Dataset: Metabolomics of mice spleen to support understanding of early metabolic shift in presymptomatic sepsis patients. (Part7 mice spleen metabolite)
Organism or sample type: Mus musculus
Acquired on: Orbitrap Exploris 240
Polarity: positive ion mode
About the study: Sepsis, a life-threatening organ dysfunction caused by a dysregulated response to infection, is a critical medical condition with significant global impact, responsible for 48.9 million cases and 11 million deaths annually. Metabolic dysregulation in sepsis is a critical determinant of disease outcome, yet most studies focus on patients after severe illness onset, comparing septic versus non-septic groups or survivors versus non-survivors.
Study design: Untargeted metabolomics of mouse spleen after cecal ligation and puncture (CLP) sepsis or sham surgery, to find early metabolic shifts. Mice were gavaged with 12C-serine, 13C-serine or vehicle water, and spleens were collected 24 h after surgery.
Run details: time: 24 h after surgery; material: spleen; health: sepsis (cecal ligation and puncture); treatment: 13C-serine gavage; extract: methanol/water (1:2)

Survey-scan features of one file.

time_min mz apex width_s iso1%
6.34 73.319 7.7e5 3 -
6.34 73.263 6.5e5 3 -
6.34 690.710 6.2e5 3 107
6.34 338.148 3.7e5 5 -
6.35 574.641 3.0e6 3 97
6.35 481.751 2.2e6 3 44
6.35 836.416 2.2e6 3 91
6.35 292.129 2.2e6 3 -
6.35 693.831 2.0e6 3 83
6.35 130.159 1.9e6 3 -
6.35 259.105 1.7e6 3 -
6.35 907.826 1.2e6 3 163
6.35 538.285 1.1e6 3 -
6.35 397.261 1.0e6 3 49
6.35 385.245 6.7e5 3 -
6.35 787.104 6.3e5 5 -
6.35 789.431 5.9e5 3 -
6.35 372.214 5.4e5 3 -
6.35 417.217 5.1e5 3 -
6.35 330.202 4.9e5 4 -
6.35 545.297 4.8e5 4 -
6.35 584.299 4.5e5 3 -
6.35 418.265 3.4e5 3 -
6.35 789.765 3.4e5 3 -
6.36 662.867 3.2e6 3 125
6.36 546.267 3.0e6 3 62
6.36 839.120 2.4e6 2 125
6.36 843.792 1.8e6 3 137
6.36 699.131 1.6e6 3 55
6.36 629.842 1.5e6 3 -
6.36 199.144 1.4e6 3 -
6.36 327.201 1.4e6 3 -
6.36 699.382 1.4e6 3 -
6.36 627.833 1.4e6 3 65
6.36 462.890 1.3e6 3 69
6.36 407.767 1.3e6 3 55
6.36 629.592 1.2e6 3 -
6.36 633.096 1.1e6 3 100
6.36 633.346 1.1e6 3 59
6.36 883.486 1.0e6 3 135
6.36 698.881 9.2e5 3 -
6.36 696.706 9.0e5 3 -
6.36 393.213 8.6e5 4 -
6.36 697.040 5.0e5 3 -
6.36 686.870 3.7e5 7 -
6.37 414.872 3.1e6 3 74
6.37 621.804 2.7e6 3 68
6.37 319.140 1.8e6 3 -
6.37 500.356 1.2e6 3 -
6.37 622.992 1.1e6 3 105
6.37 451.212 7.8e5 3 -
6.37 620.375 7.4e5 3 92
6.37 530.895 7.3e5 3 -
6.37 418.891 6.3e5 3 67
6.37 668.613 3.9e5 3 -
6.37 534.267 3.3e5 3 -
6.38 483.293 3.3e6 3 23
6.38 329.150 3.3e6 3 -
6.38 404.193 2.8e6 3 -
6.38 582.775 2.6e6 3 63
6.38 650.315 1.9e6 3 79
6.38 333.156 1.8e6 3 -
6.38 723.732 1.5e6 3 134
6.38 684.876 1.2e6 3 50
6.38 512.584 1.2e6 3 -
6.38 287.137 1.2e6 3 -
6.38 188.152 1.0e6 2 -
6.38 272.186 9.4e5 3 -
6.38 433.879 9.1e5 3 -
6.38 262.119 8.5e5 3 -
6.38 426.175 8.3e5 3 -
6.38 728.466 7.9e5 3 -
6.38 523.230 7.7e5 3 97
6.38 681.837 7.2e5 3 111
6.38 613.331 6.5e5 3 -
6.38 235.111 6.4e5 3 -
6.38 253.165 4.7e5 3 -
6.38 373.245 4.1e5 4 -
6.38 596.791 3.4e5 4 -
6.38 495.768 3.2e5 3 -
6.38 475.278 3.2e5 3 -
6.39 332.218 2.2e6 3 -
6.39 384.549 1.2e6 3 66
6.39 634.315 1.2e6 3 106
6.39 354.200 1.0e6 3 -
6.39 768.371 9.8e5 3 97
6.39 684.625 8.6e5 3 116
6.39 737.047 8.2e5 3 -
6.39 662.361 6.4e5 2 -
6.39 513.252 6.2e5 3 -
6.39 784.341 5.8e5 3 -
6.39 737.381 5.3e5 3 -
6.39 548.302 5.0e5 3 -
6.39 802.092 4.0e5 3 -
6.40 547.257 3.0e6 3 65
6.40 163.075 2.8e6 3 -
6.40 726.635 2.7e6 3 -
6.40 726.384 2.7e6 3 54
6.40 756.082 2.0e6 3 131
6.40 726.134 1.8e6 3 38
6.40 202.084 1.5e6 3 -
6.40 610.635 1.2e6 3 101
6.40 121.065 1.2e6 3 -
6.40 577.514 1.1e6 3 -
6.40 583.351 9.9e5 3 136
6.40 439.267 9.8e5 3 32
6.40 567.313 9.2e5 3 76
6.40 500.782 9.2e5 3 54
6.40 458.309 9.1e5 3 -
6.40 471.301 7.5e5 3 -
6.40 567.564 7.1e5 3 -
6.40 317.111 6.8e5 3 -
6.40 80.072 6.7e5 3 -
6.40 601.319 5.7e5 3 43
6.40 774.860 5.4e5 3 85
6.40 677.866 5.4e5 3 -
6.40 678.117 4.6e5 3 -
6.40 544.297 4.0e5 3 -
6.40 723.363 3.6e5 3 -
6.40 387.206 3.4e5 3 -
6.40 731.630 3.0e5 3 -
6.42 692.361 3.0e6 3 38
6.42 576.712 2.4e6 3 -
6.42 149.074 1.8e6 3 -
6.42 301.119 1.6e6 3 -
6.42 734.368 1.6e6 3 51
6.42 261.127 1.3e6 5 -
6.42 734.118 1.2e6 3 118
6.42 279.137 1.1e6 3 -
6.42 413.761 9.4e5 3 -
6.42 612.339 5.8e5 4 -
6.42 739.865 5.1e5 3 -
6.42 346.233 5.0e5 3 -
6.42 967.843 4.4e5 4 199
6.42 739.613 4.1e5 3 -
6.42 730.628 3.4e5 3 -
6.42 475.222 3.4e5 4 -
6.42 702.383 3.0e5 4 -
6.43 306.145 2.0e6 4 17
6.43 371.229 1.2e6 3 -
6.43 649.341 9.1e5 3 -
6.43 412.259 8.7e5 3 77
6.43 402.233 8.4e5 3 -
6.43 366.202 8.3e5 5 -
6.43 582.290 4.3e5 7 -
6.43 407.228 3.2e5 10 -
6.44 617.885 2.8e6 3 85
6.44 390.740 1.8e6 3 37
6.44 504.762 9.5e5 2 -
6.44 594.021 8.4e5 3 88
6.44 703.129 4.7e5 3 -
6.44 432.722 4.1e5 3 -
6.45 302.150 3.0e6 3 -
6.45 717.838 2.6e6 3 83
6.45 504.510 1.8e6 3 -
6.45 742.648 1.8e6 2 -
6.45 653.317 1.6e6 3 66
6.45 742.898 1.5e6 3 -
6.45 763.398 1.4e6 3 36
6.45 317.147 1.4e6 3 -
6.45 203.086 1.2e6 4 -
6.45 729.887 1.0e6 3 71
6.45 729.635 8.8e5 3 -
6.45 876.954 8.5e5 3 92
6.45 504.260 8.4e5 3 -
6.45 85.327 8.1e5 3 -
6.45 85.382 7.2e5 3 -
6.45 876.704 6.3e5 3 160
6.45 81.070 6.3e5 2 -
6.45 805.897 5.7e5 3 -
6.45 705.389 5.5e5 3 -
6.45 347.171 5.4e5 3 -
6.45 529.939 4.9e5 2 -
6.45 470.297 3.8e5 5 -
6.45 706.058 3.4e5 3 -
6.46 596.584 2.8e6 3 99
6.46 579.716 2.3e6 3 -
6.46 554.330 2.2e6 3 -
6.46 579.916 1.5e6 3 -
6.46 494.259 1.4e6 3 -
6.46 234.134 1.4e6 3 -
6.46 579.515 1.2e6 3 -
6.46 742.393 9.6e5 3 -
6.46 642.665 9.6e5 3 -
6.46 802.437 9.2e5 2 81
6.46 421.256 8.9e5 2 28
6.46 334.140 8.6e5 2 -
6.46 965.187 8.0e5 3 228
6.46 88.384 7.7e5 3 -
6.46 813.083 6.7e5 3 -
6.46 701.377 5.1e5 3 -
6.46 383.229 3.0e5 3 -
6.47 652.854 1.2e6 3 78
6.47 644.340 1.1e6 3 67
6.47 316.223 1.0e6 3 -
6.47 650.308 9.2e5 3 -
6.47 583.584 7.9e5 3 98
6.47 777.776 7.3e5 3 -
6.47 967.831 5.2e5 3 133
6.47 612.320 4.9e5 3 -
6.47 570.293 4.3e5 3 -
6.47 581.302 3.8e5 3 -
6.47 664.306 3.2e5 4 -
6.48 595.664 2.8e6 3 94
6.48 818.788 2.6e6 3 148
6.48 314.090 2.1e6 3 -
6.48 850.432 1.7e6 3 89
6.48 159.092 1.7e6 3 -
6.48 718.880 1.4e6 3 91
6.48 614.594 1.3e6 3 -
6.48 614.844 1.0e6 3 -
6.48 726.125 1.0e6 3 137
6.48 583.835 1.0e6 3 -
6.48 324.155 9.1e5 3 -
6.48 346.137 8.4e5 3 -
6.48 614.344 8.1e5 3 -
6.48 513.275 7.0e5 3 -
6.48 267.168 6.8e5 3 -
6.48 249.127 6.2e5 2 -
6.48 117.070 5.8e5 3 -
6.48 170.060 5.5e5 3 -
6.48 536.308 4.6e5 5 -
6.48 583.377 4.2e5 3 67
6.48 547.329 4.1e5 3 101
6.48 199.181 3.8e5 8 -
6.48 574.952 3.2e5 4 -
6.48 359.229 3.1e5 3 -
6.49 732.368 2.1e6 3 68
6.49 768.903 2.0e6 3 76
6.49 609.307 2.0e6 3 -
6.49 538.269 1.8e6 3 34
6.49 769.153 1.8e6 3 -
6.49 688.844 1.2e6 3 -
6.49 848.809 1.1e6 3 -
6.49 356.161 1.1e6 3 -
6.49 768.652 1.1e6 3 50
6.49 597.882 1.1e6 3 -
6.49 615.323 8.9e5 3 -
6.49 615.524 8.0e5 3 -
6.49 772.406 8.0e5 3 92
6.49 185.128 7.9e5 4 -
6.49 553.777 6.1e5 3 -
6.49 581.785 5.4e5 3 -
6.49 618.128 5.2e5 2 -
6.49 772.155 5.2e5 3 153
6.49 615.724 4.8e5 3 -
6.49 588.794 4.7e5 3 -
6.49 746.151 4.2e5 3 -
6.49 683.125 3.1e5 4 -
6.50 458.309 3.3e6 3 23
6.50 600.337 2.0e6 3 84
6.50 373.281 1.3e6 3 -
6.50 776.102 1.3e6 3 112
6.50 748.134 1.0e6 4 51
6.50 569.377 9.5e5 2 -
6.50 559.672 8.7e5 3 83
6.50 316.127 8.5e5 3 -
6.50 747.884 7.6e5 3 144
6.50 421.212 7.2e5 3 -
6.50 683.376 6.4e5 3 -
6.50 910.832 4.9e5 3 95
6.50 906.494 4.5e5 3 -
6.50 545.771 4.0e5 4 -
6.50 679.871 3.4e5 3 -
6.50 429.271 2.9e5 4 -
6.51 227.175 2.2e6 4 16
6.51 528.936 1.6e6 3 98
6.51 540.282 1.4e6 2 -
6.51 646.034 1.2e6 3 110
6.51 320.124 1.1e6 3 -
6.51 790.912 9.4e5 3 -
6.51 632.931 7.2e5 3 -
6.51 792.901 7.2e5 3 65
6.51 799.781 5.9e5 3 149
6.51 815.669 5.7e5 3 -
6.51 674.404 5.7e5 3 77
6.51 815.418 5.5e5 4 85
6.51 794.410 4.8e5 7 -
6.51 794.163 4.0e5 3 -
6.51 600.087 3.2e5 3 114
6.53 387.260 3.3e6 3 -
6.53 309.145 3.0e6 3 -
6.53 401.287 2.4e6 3 -
6.53 618.098 2.3e6 3 -
6.53 823.460 2.1e6 3 108
6.53 533.348 2.0e6 3 64
6.53 617.847 1.8e6 3 90
6.53 166.086 1.4e6 3 -
6.53 409.724 1.3e6 3 -
6.53 72.081 1.1e6 6 -
6.53 790.661 1.0e6 3 74
6.53 409.242 9.5e5 3 -
6.53 618.598 8.3e5 3 -
6.53 288.192 7.1e5 4 -
6.53 724.846 6.9e5 3 -
6.53 424.753 6.0e5 3 -
6.53 446.259 5.4e5 3 -
6.53 324.190 5.2e5 7 -
6.53 808.421 4.9e5 4 68
6.53 594.839 4.7e5 3 -
6.53 808.671 4.7e5 3 -
6.53 792.448 4.2e5 3 -
6.53 666.431 4.1e5 3 -
6.53 310.174 4.0e5 3 -
6.53 837.426 4.0e5 4 -
6.54 770.668 3.3e6 3 137
6.54 571.962 2.5e6 3 88
6.54 614.076 2.0e6 3 -
6.54 616.936 1.3e6 3 -
6.54 613.826 1.2e6 3 109
6.54 694.852 1.1e6 3 47
6.54 695.104 1.1e6 3 -
6.54 617.137 1.1e6 3 -
6.54 451.219 9.7e5 6 29
6.54 616.735 9.4e5 3 -
6.54 887.793 8.2e5 3 -
6.54 495.293 7.3e5 3 -
6.54 818.098 7.2e5 3 179
6.54 666.097 7.2e5 3 -
6.54 653.317 6.8e5 3 73
6.54 617.339 6.6e5 3 -
6.54 674.081 5.8e5 3 -
6.54 174.149 5.7e5 3 -
6.54 776.664 5.4e5 3 -
6.54 665.846 5.2e5 3 -
6.54 888.127 5.2e5 3 -
6.54 926.135 4.9e5 3 -
6.54 73.401 4.9e5 3 -
6.54 674.332 3.8e5 3 -
6.54 837.177 3.7e5 4 -
6.54 898.104 3.4e5 3 137
6.55 642.833 2.6e6 3 -
6.55 631.717 2.2e6 3 92
6.55 642.582 2.1e6 3 102
6.55 485.251 1.2e6 3 37
6.55 643.334 9.6e5 3 -
6.55 856.440 9.5e5 3 142
6.55 702.587 8.8e5 3 76
6.55 381.724 8.3e5 3 60
6.55 392.218 8.2e5 3 -
6.55 569.402 5.5e5 3 -
6.55 76.568 4.8e5 3 -
6.55 551.889 4.5e5 3 -
6.55 870.818 4.4e5 4 -
6.55 936.447 4.3e5 3 -
6.55 449.240 4.0e5 3 -
6.55 416.250 3.6e5 3 -
6.55 693.872 3.4e5 3 -
6.55 788.414 3.3e5 3 -
6.56 580.294 1.8e6 3 114
6.56 347.171 1.5e6 3 -
6.56 285.124 1.4e6 3 -
6.56 164.074 1.3e6 3 -
6.56 320.161 1.3e6 3 -
6.56 590.969 7.9e5 3 115
6.56 345.213 7.2e5 4 -
6.56 870.438 4.7e5 3 -
6.56 503.324 4.5e5 3 -
6.56 587.089 4.3e5 4 -
6.56 372.202 4.2e5 3 -
6.56 594.350 3.8e5 3 -
6.57 334.176 2.2e6 3 -
6.57 253.152 1.8e6 2 -
6.57 434.947 1.4e6 3 -
6.57 651.917 1.3e6 3 70
6.57 369.153 1.2e6 2 -
6.57 575.778 1.2e6 3 73
6.57 554.985 1.1e6 3 89
6.57 715.418 5.4e5 3 -
6.58 432.280 3.3e6 3 19
6.58 260.161 2.9e6 3 -
6.58 132.102 2.4e6 3 -
6.58 273.121 2.3e6 3 -
6.58 483.238 2.1e6 3 49
6.58 120.081 1.8e6 3 -
6.58 282.142 1.6e6 3 -
6.58 354.200 1.6e6 3 -
6.58 774.673 1.4e6 3 -
6.58 557.650 1.2e6 3 106
6.58 201.123 1.1e6 3 -
6.58 364.187 1.1e6 22 -
6.58 357.243 9.9e5 3 -
6.58 327.137 9.0e5 4 -
6.58 667.340 7.9e5 2 54
6.58 619.743 7.3e5 4 -
6.58 835.971 6.7e5 3 134
6.58 716.390 5.5e5 3 -
6.58 619.940 4.9e5 3 -
6.58 479.250 4.6e5 4 -
6.58 487.314 4.4e5 3 -
6.58 318.202 3.5e5 6 -
6.59 738.400 1.6e6 3 56
6.59 774.422 1.4e6 3 -
6.59 495.318 1.3e6 3 -
6.59 576.397 1.1e6 3 -
6.59 727.422 1.1e6 3 115
6.59 738.650 1.1e6 3 -
6.59 774.172 8.3e5 3 -
6.59 686.071 7.0e5 3 112
6.59 713.384 6.5e5 2 -
